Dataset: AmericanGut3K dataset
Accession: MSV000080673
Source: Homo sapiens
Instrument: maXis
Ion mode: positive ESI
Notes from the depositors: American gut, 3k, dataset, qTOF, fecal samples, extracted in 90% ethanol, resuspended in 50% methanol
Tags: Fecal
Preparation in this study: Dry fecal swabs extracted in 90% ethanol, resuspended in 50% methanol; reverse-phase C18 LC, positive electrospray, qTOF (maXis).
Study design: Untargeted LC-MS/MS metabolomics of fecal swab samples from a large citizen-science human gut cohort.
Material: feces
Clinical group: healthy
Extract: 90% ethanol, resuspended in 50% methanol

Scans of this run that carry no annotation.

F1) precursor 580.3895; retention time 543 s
83.086 65
101.058 73
117.090 192
133.085 72
159.116 63
175.134 83
186.118 91
227.202 158
244.167 151
255.233 332
273.185 177
291.216 99
560.470 75
580.386 999

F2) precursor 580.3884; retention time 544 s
81.031 108
117.092 118
118.099 46
175.130 65
227.202 71
255.231 192
297.248 54
323.295 47
324.295 71
561.486 71
577.438 57
577.913 73
578.404 55
580.391 999

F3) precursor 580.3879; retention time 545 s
115.073 78
117.090 75
175.129 135
227.205 87
255.230 118
256.237 73
282.280 194
283.261 66
311.301 88
325.896 78
451.354 63
577.924 96
578.412 91
580.386 999

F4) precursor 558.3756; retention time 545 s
81.068 110
87.042 110
117.090 162
124.086 601
227.203 241
255.232 302
259.846 83
447.267 177
503.322 123
555.438 83
556.360 96
556.411 77
556.512 119
558.381 999

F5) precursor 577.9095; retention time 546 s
81.032 418
117.090 991
175.132 999
186.125 250
195.802 315
199.166 237
215.150 503
227.200 295
233.169 250
244.175 192
280.261 192
310.313 184
561.508 213
575.379 495

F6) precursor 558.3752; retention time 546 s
99.082 96
124.087 533
191.178 107
227.200 187
255.242 166
264.274 135
307.270 88
349.343 200
447.263 88
515.327 96
555.896 91
556.387 114
556.526 154
558.376 999

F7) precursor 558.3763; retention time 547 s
124.087 916
125.090 92
227.202 116
233.175 159
255.234 141
264.270 316
265.269 110
319.226 141
328.206 120
457.269 132
543.499 107
556.377 126
556.478 110
558.372 999

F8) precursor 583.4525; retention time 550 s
117.090 56
146.111 50
175.135 118
240.848 56
256.207 50
271.259 50
282.282 70
283.261 78
325.295 55
564.560 50
580.387 65
580.549 59
581.443 491
583.451 999

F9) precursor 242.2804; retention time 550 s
85.101 105
123.082 20
160.108 18
183.179 43
242.282 999

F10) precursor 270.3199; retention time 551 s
85.099 999
87.063 655
102.094 276
212.235 431

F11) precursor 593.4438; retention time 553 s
115.074 187
117.090 999
175.133 895
186.124 199
215.143 374
233.173 457
234.180 136
244.167 156
291.216 362
292.224 156
302.210 163
310.308 287
311.302 141
505.343 141

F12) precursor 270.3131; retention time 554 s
85.099 47
94.116 24
116.992 36
230.137 33
255.259 22
270.315 999

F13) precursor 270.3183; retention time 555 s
109.099 28
135.114 34
142.945 29
186.037 34
194.193 29
242.246 31
253.195 25
270.315 999

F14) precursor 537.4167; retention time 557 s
100.075 233
117.091 214
160.115 115
198.924 135
256.261 112
281.297 195
282.279 999
283.176 104
283.280 167
299.057 118
299.304 346
300.307 225
534.339 140
537.414 985

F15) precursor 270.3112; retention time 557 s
85.098 30
86.103 52
141.160 32
153.126 30
230.136 23
268.259 30
270.315 999

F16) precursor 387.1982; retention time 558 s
95.082 90
169.094 93
193.183 55
223.068 71
228.020 61
303.302 84
325.206 71
339.354 151
340.343 55
371.230 183
381.323 58
385.257 228
385.350 141
387.199 999

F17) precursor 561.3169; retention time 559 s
124.087 294
166.127 74
171.135 81
250.266 79
259.061 81
281.335 126
282.281 676
309.328 133
310.312 999
311.305 74
515.334 84
516.326 158
558.376 106
559.383 772

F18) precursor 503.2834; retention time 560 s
89.057 82
197.115 67
279.151 67
321.827 61
339.163 51
399.235 61
410.379 58
434.350 54
457.273 70
501.341 157
503.279 999

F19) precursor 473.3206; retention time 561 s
90.974 71
98.983 999
107.088 64
116.993 221
155.022 44
171.010 42
199.148 77
434.376 60
435.116 108
435.356 210
452.249 44
470.356 64
471.263 46
471.327 617

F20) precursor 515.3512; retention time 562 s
84.045 130
98.985 106
116.993 69
236.236 85
239.921 71
256.266 74
469.314 79
470.368 85
494.488 66
512.511 275
513.347 130
513.386 206
513.432 71
515.357 999

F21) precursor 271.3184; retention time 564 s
85.103 102
137.080 106
161.133 130
251.040 162
254.243 97
271.319 999

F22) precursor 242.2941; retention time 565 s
85.101 999
99.115 96
157.146 115
199.224 134
225.077 91
225.163 125
236.864 91

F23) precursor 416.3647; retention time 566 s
119.084 39
122.072 27
123.080 35
124.088 32
151.075 573
152.082 35
165.089 29
176.081 26
177.092 100
191.105 98
205.121 27
397.337 29
414.324 28
416.365 999

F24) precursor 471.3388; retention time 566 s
96.916 321
98.985 999
190.130 285
192.901 607
213.150 393
217.040 357
256.239 553
277.903 500
283.268 339
439.401 339
452.393 357
468.351 482
469.295 607

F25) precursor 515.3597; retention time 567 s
84.044 425
98.983 240
160.171 91
177.101 83
227.205 72
267.168 88
283.257 105
302.286 69
437.271 77
500.994 75
505.808 132
513.335 105
513.412 224
515.357 999

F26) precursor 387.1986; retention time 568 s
98.985 52
114.061 54
123.848 63
211.096 57
221.146 45
283.155 45
295.188 54
341.196 43
342.204 97
367.008 57
385.259 91
385.292 104
387.199 999

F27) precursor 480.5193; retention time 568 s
87.042 55
98.982 202
116.995 51
136.073 47
149.128 47
226.211 49
228.234 68
256.265 121
271.279 77
282.247 68
312.138 47
437.369 77
461.273 55
480.513 999

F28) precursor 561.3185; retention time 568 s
117.089 96
124.087 226
264.267 382
265.266 91
282.276 446
283.273 74
309.326 122
310.312 266
544.506 209
545.508 69
559.377 999
559.476 82
559.520 125
561.324 638

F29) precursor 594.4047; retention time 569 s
87.043 90
115.072 75
137.103 53
177.115 64
255.228 70
264.280 60
271.185 66
309.229 68
309.324 98
310.306 81
312.331 62
591.374 117
592.410 98
594.403 999

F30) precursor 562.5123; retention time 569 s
252.273 118
264.270 452
265.273 168
281.291 123
282.281 472
283.284 177
299.308 125
309.330 179
310.307 999
311.307 138
544.508 347
559.381 709
559.867 121
560.377 493
